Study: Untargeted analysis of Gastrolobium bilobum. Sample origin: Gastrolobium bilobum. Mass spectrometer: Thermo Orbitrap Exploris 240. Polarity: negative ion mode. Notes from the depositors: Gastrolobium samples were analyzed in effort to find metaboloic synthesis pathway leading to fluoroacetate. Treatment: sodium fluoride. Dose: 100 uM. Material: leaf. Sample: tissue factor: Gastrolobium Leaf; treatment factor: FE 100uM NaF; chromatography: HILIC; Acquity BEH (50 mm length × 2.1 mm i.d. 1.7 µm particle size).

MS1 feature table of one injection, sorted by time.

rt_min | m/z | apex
0.44 | 259.878 | 4.8e5
0.44 | 273.883 | 4.0e5
0.44 | 258.902 | 2.8e5
0.44 | 247.899 | 1.7e5
0.44 | 402.838 | 1.2e5
0.44 | 349.969 | 1.1e5
0.44 | 266.912 | 2.8e5
0.44 | 352.992 | 8.0e4
0.44 | 396.151 | 4.0e5
0.44 | 241.883 | 4.0e5
0.44 | 194.906 | 3.1e5
0.44 | 188.904 | 1.7e5
0.44 | 164.938 | 1.4e5
0.44 | 399.830 | 1.3e5
0.44 | 212.911 | 7.9e4
0.45 | 93.008 | 4.7e5
0.45 | 323.953 | 1.8e5
0.45 | 220.927 | 9.2e4
0.45 | 290.908 | 1.1e5
0.45 | 142.929 | 8.2e4
0.45 | 282.841 | 7.5e4
0.45 | 304.087 | 2.8e5
0.45 | 103.921 | 1.6e5
0.45 | 147.963 | 6.1e4
0.45 | 263.016 | 3.4e5
0.45 | 241.886 | 2.7e5
0.45 | 115.921 | 2.2e5
0.45 | 120.032 | 2.1e5
0.45 | 161.885 | 1.2e5
0.46 | 222.874 | 1.1e5
0.46 | 241.878 | 1.4e5
0.46 | 338.875 | 2.2e5
0.46 | 249.922 | 2.1e5
0.46 | 321.167 | 1.0e5
0.46 | 365.849 | 1.1e5
0.47 | 103.921 | 1.4e5
0.47 | 235.926 | 1.0e5
0.47 | 265.903 | 9.5e4
0.47 | 246.895 | 3.8e5
0.47 | 227.055 | 1.8e5
0.47 | 252.916 | 1.2e5
0.47 | 267.910 | 1.1e5
0.47 | 249.892 | 4.5e5
0.47 | 382.840 | 2.7e5
0.47 | 211.921 | 1.2e5
0.47 | 231.883 | 1.1e5
0.47 | 145.919 | 7.1e4
0.47 | 392.156 | 1.6e5
0.47 | 279.928 | 1.4e5
0.47 | 190.916 | 1.1e5
0.47 | 333.899 | 8.6e4
0.48 | 431.192 | 2.7e5
0.48 | 148.970 | 1.1e5
0.48 | 274.872 | 6.5e4
0.48 | 288.911 | 2.4e5
0.48 | 283.902 | 1.9e5
0.48 | 118.924 | 7.7e4
0.48 | 284.901 | 1.4e5
0.48 | 278.068 | 1.3e5
0.48 | 300.893 | 9.1e4
0.48 | 253.899 | 6.8e4
0.48 | 193.911 | 1.7e5
0.49 | 209.949 | 1.2e5
0.49 | 351.861 | 7.2e4
0.49 | 261.875 | 1.9e5
0.49 | 253.889 | 8.5e4
0.49 | 394.172 | 8.0e4
0.49 | 360.915 | 1.2e5
0.49 | 163.918 | 1.1e5
0.49 | 212.911 | 8.2e4
0.49 | 299.892 | 4.5e5
0.49 | 227.060 | 1.2e5
0.49 | 251.890 | 1.2e5
0.49 | 60.475 | 8.8e4
0.50 | 163.912 | 2.0e5
0.50 | 207.906 | 1.8e5
0.50 | 278.865 | 2.1e5
0.50 | 368.966 | 1.2e5
0.50 | 317.926 | 9.3e4
0.50 | 332.884 | 8.3e4
0.50 | 177.908 | 1.8e5
0.50 | 504.172 | 2.8e5
0.50 | 432.187 | 2.5e5
0.50 | 246.927 | 1.1e5
0.50 | 204.932 | 1.1e5
0.50 | 142.929 | 9.3e4
0.50 | 220.927 | 8.4e4
0.50 | 201.077 | 7.3e4
0.50 | 244.985 | 6.5e4
0.51 | 134.895 | 5.4e5
0.51 | 426.115 | 1.8e5
0.51 | 363.120 | 1.5e5
0.51 | 385.848 | 9.2e4
0.51 | 184.032 | 7.7e4
0.51 | 276.868 | 6.5e5
0.51 | 448.110 | 2.0e5
0.51 | 287.088 | 1.8e5
0.51 | 332.895 | 1.5e5
0.51 | 405.037 | 1.4e5
0.51 | 237.886 | 9.2e4
